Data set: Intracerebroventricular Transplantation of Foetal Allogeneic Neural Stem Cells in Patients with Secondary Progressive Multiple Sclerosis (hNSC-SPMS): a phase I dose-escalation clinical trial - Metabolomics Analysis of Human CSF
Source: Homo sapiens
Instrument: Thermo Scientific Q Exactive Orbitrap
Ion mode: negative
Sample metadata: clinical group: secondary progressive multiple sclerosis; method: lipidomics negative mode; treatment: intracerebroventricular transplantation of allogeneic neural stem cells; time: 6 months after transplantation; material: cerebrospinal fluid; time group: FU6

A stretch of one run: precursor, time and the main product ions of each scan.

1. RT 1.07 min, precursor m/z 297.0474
297.047 ... 100
149.008 ... 73
264.985 ... 45
281.015 ... 22
253.873 ... 10
231.249 ... 10
164.213 ... 9

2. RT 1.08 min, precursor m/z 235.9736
59.012 ... 100
191.983 ... 7
208.949 ... 4

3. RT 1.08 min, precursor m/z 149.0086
149.009 ... 100
65.013 ... 22
131.061 ... 10
65.997 ... 9
105.044 ... 7
107.060 ... 7
107.024 ... 7

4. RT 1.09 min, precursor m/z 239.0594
223.028 ... 100
91.021 ... 11
74.989 ... 3
93.000 ... 2

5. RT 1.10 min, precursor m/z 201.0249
59.012 ... 100
201.025 ... 12
159.014 ... 5
157.035 ... 5

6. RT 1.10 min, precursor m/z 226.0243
226.026 ... 100
209.994 ... 2
101.060 ... 2
222.093 ... 2
209.975 ... 2
74.989 ... 2
103.911 ... 1

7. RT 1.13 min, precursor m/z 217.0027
59.012 ... 100
174.992 ... 44
217.003 ... 15
132.980 ... 2

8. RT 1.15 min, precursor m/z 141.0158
59.012 ... 100

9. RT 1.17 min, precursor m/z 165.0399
149.008 ... 100
165.040 ... 17
93.000 ... 8
74.989 ... 6
91.021 ... 4
138.055 ... 2

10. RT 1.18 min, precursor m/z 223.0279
223.028 ... 100
74.989 ... 5
149.009 ... 3
206.997 ... 2
93.000 ... 2

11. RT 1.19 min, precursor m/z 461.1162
371.066 ... 100
89.041 ... 91
281.016 ... 35
339.003 ... 18
445.085 ... 12
282.995 ... 10
246.878 ... 5
153.161 ... 4
417.090 ... 4
122.027 ... 4

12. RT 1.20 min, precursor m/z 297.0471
297.047 ... 100
149.009 ... 65
264.984 ... 51
281.017 ... 18
98.957 ... 10
113.952 ... 9
78.003 ... 9
197.839 ... 9
63.067 ... 8
81.959 ... 8

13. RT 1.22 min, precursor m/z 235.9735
59.012 ... 100
191.983 ... 5
208.950 ... 5
215.861 ... 3
60.896 ... 2

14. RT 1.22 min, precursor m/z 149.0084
149.009 ... 100
65.013 ... 16
65.997 ... 10
93.000 ... 9
131.060 ... 8
74.990 ... 8
91.029 ... 7
54.977 ... 6

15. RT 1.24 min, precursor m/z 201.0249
59.012 ... 100
201.025 ... 11
157.035 ... 6
159.014 ... 5

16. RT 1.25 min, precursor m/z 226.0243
226.026 ... 100
74.989 ... 3
75.989 ... 3
64.083 ... 2

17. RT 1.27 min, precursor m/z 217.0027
59.012 ... 100
174.992 ... 42
217.003 ... 16

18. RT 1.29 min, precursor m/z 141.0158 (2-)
59.012 ... 100

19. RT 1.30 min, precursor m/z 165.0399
149.008 ... 100
165.040 ... 15
93.000 ... 7
74.989 ... 5
91.021 ... 3

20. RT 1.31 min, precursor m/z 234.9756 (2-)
59.012 ... 100
207.951 ... 5
113.824 ... 4
190.352 ... 3
117.587 ... 3
199.997 ... 3
65.277 ... 3
219.313 ... 3
53.500 ... 3

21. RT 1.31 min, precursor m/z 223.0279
223.028 ... 100
74.989 ... 6
149.009 ... 4
93.000 ... 3
206.997 ... 2

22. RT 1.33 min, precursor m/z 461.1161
371.066 ... 100
89.041 ... 76
281.017 ... 30
339.003 ... 13
445.086 ... 8
355.036 ... 8
282.995 ... 5
327.902 ... 5
264.984 ... 4
241.935 ... 4

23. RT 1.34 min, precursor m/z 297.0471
297.047 ... 100
149.008 ... 69
264.986 ... 41
281.016 ... 22
282.996 ... 8
173.847 ... 7
181.109 ... 7
212.858 ... 7
62.966 ... 7
180.983 ... 7

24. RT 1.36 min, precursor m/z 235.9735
59.012 ... 100
191.983 ... 4
208.949 ... 3
66.061 ... 3
92.006 ... 3
115.989 ... 2

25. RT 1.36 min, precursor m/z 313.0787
91.021 ... 100
93.000 ... 15
74.989 ... 12
223.029 ... 7
283.061 ... 4
188.042 ... 4
84.886 ... 4
61.885 ... 3

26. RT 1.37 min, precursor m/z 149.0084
149.009 ... 100
93.000 ... 8
65.013 ... 8
91.029 ... 7
65.997 ... 5
131.060 ... 5

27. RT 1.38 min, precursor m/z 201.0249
59.012 ... 100
201.025 ... 12
159.014 ... 5
157.035 ... 5

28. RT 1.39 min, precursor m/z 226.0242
226.026 ... 100
209.994 ... 3
103.961 ... 2
108.995 ... 2

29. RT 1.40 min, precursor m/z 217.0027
59.012 ... 100
174.992 ... 35
217.003 ... 15
132.981 ... 4

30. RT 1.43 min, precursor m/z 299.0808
59.012 ... 100
282.994 ... 19
149.009 ... 15
239.059 ... 13
167.019 ... 4
223.028 ... 4
150.988 ... 3
217.003 ... 3

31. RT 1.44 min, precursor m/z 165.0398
149.008 ... 100
165.040 ... 18
93.000 ... 6
74.989 ... 4
91.021 ... 3

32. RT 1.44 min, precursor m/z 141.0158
59.012 ... 100

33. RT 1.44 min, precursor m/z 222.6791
74.989 ... 100
149.008 ... 62
93.000 ... 45
206.997 ... 42

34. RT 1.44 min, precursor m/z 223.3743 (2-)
74.989 ... 100
149.009 ... 67
206.997 ... 47
93.000 ... 43
241.038 ... 20
59.966 ... 8

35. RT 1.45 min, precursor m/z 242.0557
226.026 ... 100
224.028 ... 40
225.026 ... 8
91.021 ... 5
92.020 ... 4
93.018 ... 4
242.059 ... 3
74.989 ... 2
150.008 ... 2

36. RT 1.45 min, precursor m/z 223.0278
223.028 ... 100
74.989 ... 6
149.008 ... 3
93.000 ... 2
206.997 ... 2
59.966 ... 1

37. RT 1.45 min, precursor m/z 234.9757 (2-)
59.012 ... 100
207.951 ... 5
158.935 ... 3
233.368 ... 3
148.938 ... 3
147.749 ... 3
81.012 ... 3
75.747 ... 3
103.974 ... 3
86.788 ... 3

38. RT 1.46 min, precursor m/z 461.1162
371.066 ... 100
89.041 ... 93
281.015 ... 36
339.003 ... 16
282.996 ... 8
445.085 ... 8
264.983 ... 8
355.033 ... 7
357.015 ... 6
223.029 ... 4

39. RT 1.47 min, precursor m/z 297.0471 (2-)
297.047 ... 100
149.009 ... 81
264.985 ... 59
299.026 ... 57
281.017 ... 27
315.058 ... 20
282.998 ... 9
236.490 ... 5
97.264 ... 5
78.050 ... 4

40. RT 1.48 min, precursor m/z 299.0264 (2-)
59.012 ... 100
282.995 ... 30
299.023 ... 18
149.009 ... 17
239.059 ... 14
223.028 ... 7
167.019 ... 6
301.005 ... 5
150.988 ... 4
266.962 ... 3

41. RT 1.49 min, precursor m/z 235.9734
59.012 ... 100
191.983 ... 7
208.949 ... 3
194.981 ... 3
190.184 ... 3
107.925 ... 2
185.949 ... 2

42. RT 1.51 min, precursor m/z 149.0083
149.008 ... 100
93.000 ... 9
65.997 ... 7
74.989 ... 6
131.060 ... 4
65.013 ... 4
104.049 ... 4
57.946 ... 2

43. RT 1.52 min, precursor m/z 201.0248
59.012 ... 100
201.025 ... 11
159.014 ... 5
157.035 ... 5

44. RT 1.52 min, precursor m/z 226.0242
226.026 ... 100
209.995 ... 2
74.989 ... 2
167.885 ... 2
94.997 ... 2
156.844 ... 2
151.005 ... 2
203.856 ... 1
82.086 ... 1
87.110 ... 1

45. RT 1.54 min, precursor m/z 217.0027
59.012 ... 100
174.992 ... 39
217.003 ... 17
132.981 ... 2

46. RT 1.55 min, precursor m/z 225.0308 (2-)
93.000 ... 100
74.989 ... 90
208.994 ... 76
151.005 ... 72
243.036 ... 61
208.975 ... 43
149.008 ... 35
76.986 ... 33
94.997 ... 27
223.029 ... 20

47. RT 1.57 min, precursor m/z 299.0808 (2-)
59.012 ... 100
282.995 ... 54
149.008 ... 15
301.005 ... 14
239.059 ... 13
150.988 ... 8
266.965 ... 7
167.019 ... 6
217.004 ... 4
223.027 ... 3

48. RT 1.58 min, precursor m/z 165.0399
149.008 ... 100
165.040 ... 15
93.000 ... 7
74.989 ... 6
91.021 ... 3

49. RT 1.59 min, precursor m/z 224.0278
224.028 ... 100
74.989 ... 3
93.000 ... 3
207.997 ... 2
150.008 ... 2
75.989 ... 1
149.009 ... 1
93.999 ... 1
130.031 ... 1

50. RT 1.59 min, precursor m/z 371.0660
223.028 ... 100
149.008 ... 34
89.041 ... 29
339.004 ... 8
76.078 ... 5
139.094 ... 5
98.852 ... 5
108.907 ... 5
111.859 ... 4
177.792 ... 4

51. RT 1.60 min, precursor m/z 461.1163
371.066 ... 100
89.041 ... 69
281.016 ... 26
339.002 ... 12
445.085 ... 6
355.032 ... 5
282.996 ... 5
264.987 ... 4
330.938 ... 4
159.110 ... 4

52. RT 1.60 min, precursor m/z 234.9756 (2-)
59.012 ... 100
207.951 ... 4
111.610 ... 3
131.380 ... 3
121.822 ... 3
85.168 ... 3
167.531 ... 3
59.280 ... 3
99.773 ... 2

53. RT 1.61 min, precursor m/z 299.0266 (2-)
59.012 ... 100
282.995 ... 32
149.008 ... 18
239.060 ... 14
299.025 ... 13
301.003 ... 8
167.019 ... 6
266.964 ... 4
150.988 ... 3

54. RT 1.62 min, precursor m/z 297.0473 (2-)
297.048 ... 100
149.008 ... 69
299.027 ... 51
264.985 ... 39
315.059 ... 27
281.017 ... 22
225.234 ... 15
156.067 ... 14
224.508 ... 13
131.189 ... 12

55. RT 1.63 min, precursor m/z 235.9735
59.012 ... 100
191.983 ... 7
208.950 ... 4
122.135 ... 3
80.880 ... 2
72.050 ... 2
118.937 ... 2

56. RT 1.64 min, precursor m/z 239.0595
223.028 ... 100
149.008 ... 46
239.059 ... 15
91.021 ... 10
167.019 ... 7
74.989 ... 4
93.000 ... 2

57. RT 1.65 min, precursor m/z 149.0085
149.008 ... 100
65.013 ... 6
65.997 ... 6
74.989 ... 6
93.000 ... 6
91.028 ... 3
107.059 ... 3
85.028 ... 2
52.019 ... 2
112.948 ... 2

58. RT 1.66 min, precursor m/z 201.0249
59.012 ... 100
201.025 ... 14
159.014 ... 5
157.035 ... 5

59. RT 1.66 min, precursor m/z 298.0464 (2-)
298.048 ... 100
300.027 ... 50
265.985 ... 39
149.008 ... 37
150.008 ... 28
316.059 ... 21
282.017 ... 19
283.996 ... 10
59.012 ... 6
55.379 ... 5

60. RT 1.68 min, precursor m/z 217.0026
59.012 ... 100
174.992 ... 43
217.003 ... 15
132.980 ... 2
